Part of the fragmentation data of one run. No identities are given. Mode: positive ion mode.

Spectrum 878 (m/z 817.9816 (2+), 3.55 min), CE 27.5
peakList = {309.280: 999, 133.086: 543, 177.113: 136, 137.060: 65, 131.071: 47, 155.070: 40}

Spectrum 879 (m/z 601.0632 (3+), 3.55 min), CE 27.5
peakList = {309.281: 999, 133.086: 579, 533.345: 446, 474.268: 398, 1527.138: 359, 283.262: 276, 1098.626: 260, 353.551: 234, 481.511: 228, 310.283: 220, 183.746: 199, 221.412: 188, 139.349: 166, 181.849: 159}

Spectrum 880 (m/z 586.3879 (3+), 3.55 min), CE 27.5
peakList = {527.257: 999, 1718.212: 387, 1318.829: 343, 820.365: 334, 1046.530: 329, 922.292: 313, 569.046: 280, 247.625: 224, 249.394: 219, 167.542: 177}

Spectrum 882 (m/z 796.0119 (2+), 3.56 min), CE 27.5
peakList = {309.279: 999, 133.086: 523, 177.113: 175, 287.150: 49, 155.070: 45, 111.044: 45}

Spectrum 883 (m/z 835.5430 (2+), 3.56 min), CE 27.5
peakList = {283.264: 999, 133.086: 343, 177.112: 104, 1107.310: 98, 386.115: 70, 309.278: 68, 133.094: 58, 183.493: 51, 148.711: 48}

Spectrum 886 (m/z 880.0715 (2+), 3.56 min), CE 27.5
peakList = {283.264: 999, 133.086: 313, 1103.224: 206, 587.013: 173, 496.205: 166, 309.279: 162, 262.990: 144, 231.563: 128, 152.416: 109, 195.121: 106, 214.924: 104, 162.649: 103, 147.255: 99, 155.205: 96, 125.706: 82}

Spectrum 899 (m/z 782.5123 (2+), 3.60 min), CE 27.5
peakList = {309.280: 999, 133.086: 399, 177.113: 115, 310.283: 50}

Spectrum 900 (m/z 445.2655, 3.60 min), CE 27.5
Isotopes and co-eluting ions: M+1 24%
peakList = {445.270: 999, 91.954: 284, 175.859: 123, 343.890: 104, 146.982: 100}

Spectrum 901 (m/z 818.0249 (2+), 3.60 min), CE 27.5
peakList = {309.280: 999, 133.086: 354, 177.112: 121, 155.070: 56, 1449.438: 43, 283.178: 40}

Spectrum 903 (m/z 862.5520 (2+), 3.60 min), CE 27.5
peakList = {309.280: 999, 133.086: 369, 310.283: 219, 177.112: 103, 973.612: 49, 683.145: 48, 331.177: 46, 155.070: 45}

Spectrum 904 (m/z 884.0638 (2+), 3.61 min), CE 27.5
peakList = {309.279: 999, 133.086: 357, 1143.889: 105, 1502.122: 102, 177.112: 87, 858.813: 80, 665.621: 77, 431.801: 60, 313.339: 58, 312.682: 57, 190.399: 55, 267.243: 54, 231.105: 48, 200.866: 48, 186.073: 44, 141.888: 43}

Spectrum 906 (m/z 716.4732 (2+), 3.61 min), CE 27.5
peakList = {133.086: 999, 309.279: 902, 177.114: 236, 184.074: 205, 1261.293: 88, 131.072: 84, 155.072: 78, 195.125: 73, 859.728: 72, 343.146: 71, 141.757: 68, 212.098: 65, 145.109: 65}

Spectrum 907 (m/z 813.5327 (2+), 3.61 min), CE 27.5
peakList = {283.264: 999, 133.086: 263, 284.268: 143, 1516.456: 140, 1021.097: 128, 1021.350: 127, 600.134: 127, 938.866: 121, 261.078: 110, 245.189: 94, 199.552: 92, 133.095: 65, 144.048: 63}

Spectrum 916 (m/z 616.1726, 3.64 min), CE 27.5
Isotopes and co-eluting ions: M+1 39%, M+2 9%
peakList = {616.179: 999, 557.165: 285, 91.952: 33, 61.907: 17}

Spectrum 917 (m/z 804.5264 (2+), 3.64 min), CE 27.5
peakList = {309.280: 999, 133.086: 273, 177.113: 86}

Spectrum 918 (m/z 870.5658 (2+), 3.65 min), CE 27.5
peakList = {309.280: 999, 133.086: 294, 310.283: 185, 177.113: 80}

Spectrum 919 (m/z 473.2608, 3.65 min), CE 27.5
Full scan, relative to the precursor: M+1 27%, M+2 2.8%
peakList = {473.265: 999, 146.982: 446, 327.290: 229, 429.239: 79, 91.954: 72, 91.948: 68, 376.458: 37, 322.143: 31, 87.113: 30, 57.070: 27}

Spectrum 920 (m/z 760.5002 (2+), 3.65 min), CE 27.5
peakList = {309.280: 999, 133.086: 432, 177.113: 142, 131.071: 50, 137.061: 47, 184.074: 47, 287.149: 46, 283.176: 42, 155.071: 42}

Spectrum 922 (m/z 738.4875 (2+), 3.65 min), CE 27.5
peakList = {309.280: 999, 133.086: 525, 177.112: 154, 111.044: 53, 310.283: 49, 199.097: 47, 331.174: 44, 113.060: 43, 239.149: 43, 287.149: 41, 243.123: 40, 137.060: 40}

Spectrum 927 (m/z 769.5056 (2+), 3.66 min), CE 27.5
peakList = {283.265: 999, 133.086: 360, 1230.170: 262, 224.376: 260, 291.552: 232, 653.159: 208, 247.997: 203, 192.057: 196, 303.271: 189, 233.051: 185, 177.278: 180, 165.042: 176}

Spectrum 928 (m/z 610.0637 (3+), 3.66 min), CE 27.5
peakList = {309.280: 999, 133.086: 459, 310.284: 405, 1103.284: 256, 355.070: 233, 682.397: 226, 419.356: 211, 383.431: 190, 135.394: 165, 135.117: 112}

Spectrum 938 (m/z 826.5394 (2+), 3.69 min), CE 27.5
peakList = {309.280: 999, 133.086: 277, 177.113: 96, 310.283: 41}

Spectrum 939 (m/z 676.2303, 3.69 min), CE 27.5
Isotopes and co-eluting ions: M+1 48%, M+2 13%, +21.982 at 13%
peakList = {616.179: 999, 557.165: 97}

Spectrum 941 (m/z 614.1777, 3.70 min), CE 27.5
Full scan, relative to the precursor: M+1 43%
peakList = {614.184: 999, 555.168: 313, 91.950: 161, 85.881: 28}

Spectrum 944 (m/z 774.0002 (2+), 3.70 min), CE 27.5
peakList = {309.280: 999, 133.087: 332, 177.112: 138, 1370.702: 55, 590.005: 45, 446.849: 41}

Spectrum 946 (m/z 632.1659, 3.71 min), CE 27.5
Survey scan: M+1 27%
peakList = {632.172: 999, 91.953: 726, 572.151: 345, 573.158: 260, 604.167: 258, 614.167: 239, 406.088: 168, 72.104: 153, 339.675: 150}

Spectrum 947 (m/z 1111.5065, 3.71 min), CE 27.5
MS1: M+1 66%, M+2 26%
peakList = {616.180: 999, 104.107: 280, 91.950: 202, 1007.321: 107, 91.955: 106, 943.704: 104, 219.837: 84, 80.015: 72}

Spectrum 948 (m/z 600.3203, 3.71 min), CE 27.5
peakList = {104.107: 999, 473.266: 788, 91.950: 700, 184.074: 508, 428.753: 295, 503.315: 260, 564.166: 248, 265.846: 247, 207.955: 244, 101.126: 241, 321.716: 226, 261.936: 205}

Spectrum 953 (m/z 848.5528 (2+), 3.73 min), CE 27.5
peakList = {309.280: 999, 133.086: 280, 177.113: 106, 310.283: 70}

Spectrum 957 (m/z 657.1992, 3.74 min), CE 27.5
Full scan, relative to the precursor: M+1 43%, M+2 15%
peakList = {616.179: 999, 557.165: 119}

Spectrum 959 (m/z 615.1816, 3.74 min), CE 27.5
peakList = {615.187: 999, 556.173: 220, 91.949: 164, 91.954: 96, 346.700: 74}

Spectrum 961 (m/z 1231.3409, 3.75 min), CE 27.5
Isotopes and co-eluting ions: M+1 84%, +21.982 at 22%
peakList = {615.169: 999, 91.950: 481, 571.181: 378, 1132.589: 233, 104.107: 217, 498.151: 213, 1181.979: 203, 1016.369: 191, 201.072: 184, 226.961: 175, 120.093: 149}

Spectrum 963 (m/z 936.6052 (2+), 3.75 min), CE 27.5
peakList = {309.279: 999, 133.086: 403, 974.985: 173, 315.272: 150, 177.112: 144, 354.516: 144, 141.659: 128, 156.860: 112, 168.975: 109, 151.681: 107, 146.391: 106, 144.345: 94}

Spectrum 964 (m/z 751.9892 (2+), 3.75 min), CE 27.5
peakList = {309.279: 999, 133.086: 581, 177.113: 189, 310.283: 174, 111.044: 86, 1474.803: 72, 1235.627: 71, 1171.383: 68, 886.441: 67, 287.147: 64, 778.800: 64, 155.071: 62, 144.184: 57, 117.105: 53}

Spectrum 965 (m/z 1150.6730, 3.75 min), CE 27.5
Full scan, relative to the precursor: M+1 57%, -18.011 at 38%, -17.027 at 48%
peakList = {89.060: 999, 133.087: 717, 91.949: 603, 91.955: 530, 1108.920: 428, 959.544: 362}

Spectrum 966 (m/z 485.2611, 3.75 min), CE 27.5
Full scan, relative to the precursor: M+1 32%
peakList = {91.953: 999, 485.264: 672, 91.948: 479, 340.791: 460, 71.086: 402}

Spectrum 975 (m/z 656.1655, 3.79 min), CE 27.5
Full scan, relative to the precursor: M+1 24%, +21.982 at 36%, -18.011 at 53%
peakList = {91.953: 999, 615.183: 831, 521.141: 767, 594.174: 357, 89.060: 304, 537.265: 292, 224.898: 231, 209.180: 218}

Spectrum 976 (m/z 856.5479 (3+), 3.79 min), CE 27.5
peakList = {311.296: 999, 1836.554: 249, 312.297: 238, 1795.427: 225, 449.895: 201, 371.373: 176}

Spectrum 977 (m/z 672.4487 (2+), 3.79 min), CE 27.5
peakList = {489.358: 999, 613.349: 578, 309.280: 336, 133.087: 226, 184.074: 140, 146.982: 130, 487.275: 109, 546.351: 105, 428.671: 97, 330.650: 97, 1262.481: 91, 179.080: 79, 348.036: 78, 493.486: 76, 250.165: 75, 140.073: 73, 249.931: 72, 173.315: 71, 174.512: 65}

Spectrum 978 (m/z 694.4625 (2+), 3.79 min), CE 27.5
peakList = {309.280: 999, 133.086: 393, 184.074: 299, 634.169: 186, 310.286: 123, 703.254: 116, 165.565: 109, 219.636: 102, 135.772: 101, 324.929: 100, 101.842: 94, 311.343: 94, 181.958: 89, 157.237: 88}

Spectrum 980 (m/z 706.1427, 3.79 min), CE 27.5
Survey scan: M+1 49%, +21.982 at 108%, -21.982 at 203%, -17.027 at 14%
peakList = {91.951: 999, 184.074: 594, 521.143: 557, 678.155: 530, 576.120: 321, 77.969: 243, 474.867: 241, 690.145: 228, 257.099: 224, 293.972: 212, 109.925: 211, 67.916: 194}

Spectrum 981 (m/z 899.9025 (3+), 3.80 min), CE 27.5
peakList = {311.295: 999, 487.282: 548, 546.357: 548, 643.515: 308, 309.281: 274, 442.891: 263, 498.876: 261, 355.711: 245}

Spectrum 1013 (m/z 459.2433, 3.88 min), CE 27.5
peakList = {91.951: 999, 459.250: 724, 146.982: 478, 225.971: 420, 215.104: 369, 104.098: 358, 102.954: 333}

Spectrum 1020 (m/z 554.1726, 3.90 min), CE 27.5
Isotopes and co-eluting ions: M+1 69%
peakList = {104.107: 999, 91.952: 555, 184.073: 431, 50.040: 247}

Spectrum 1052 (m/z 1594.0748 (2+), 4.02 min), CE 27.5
peakList = {546.355: 999, 487.281: 616, 547.358: 346, 488.284: 180, 1069.722: 102, 1070.724: 90, 538.388: 52}

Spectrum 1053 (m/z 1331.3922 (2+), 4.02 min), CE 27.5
peakList = {546.355: 999, 487.281: 811, 547.358: 179, 488.284: 127, 1069.722: 87}

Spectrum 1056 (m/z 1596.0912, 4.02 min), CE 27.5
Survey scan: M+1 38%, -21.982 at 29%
peakList = {487.280: 999, 488.285: 770, 546.355: 746, 547.359: 651, 489.287: 364, 548.361: 313, 146.981: 79, 549.364: 77, 490.292: 63, 538.390: 45}

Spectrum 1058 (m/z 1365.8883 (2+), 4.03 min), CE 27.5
peakList = {546.355: 999, 487.281: 704, 547.358: 168, 1069.717: 131, 488.285: 97, 1070.732: 65}

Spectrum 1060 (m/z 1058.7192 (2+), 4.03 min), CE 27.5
peakList = {184.074: 999, 506.365: 818, 524.376: 675, 1589.042: 565, 268.434: 462, 555.319: 426, 269.418: 418, 203.731: 339, 182.760: 336, 211.601: 317}

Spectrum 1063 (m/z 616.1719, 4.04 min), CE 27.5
peakList = {616.179: 999, 557.165: 312, 91.952: 79, 356.176: 31, 160.988: 29}

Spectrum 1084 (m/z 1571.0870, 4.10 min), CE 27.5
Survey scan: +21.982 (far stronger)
peakList = {524.374: 999, 184.074: 441, 546.356: 397, 487.281: 376, 1267.600: 208, 1309.836: 173, 867.311: 147, 395.494: 133, 442.940: 132, 281.246: 129, 421.340: 125, 196.041: 122, 230.520: 117, 159.249: 98}

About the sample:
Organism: Mus musculus
Acquired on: Thermo Q Exactive Orbitrap
Medium: control diet
Material: blood plasma
Treatment: vehicle
Sample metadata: sample source: Plasma; chromatography: Reversed phase; Thermo Acclaim C30 (150 x 2.1mm,3um); diet: ctrl
Project: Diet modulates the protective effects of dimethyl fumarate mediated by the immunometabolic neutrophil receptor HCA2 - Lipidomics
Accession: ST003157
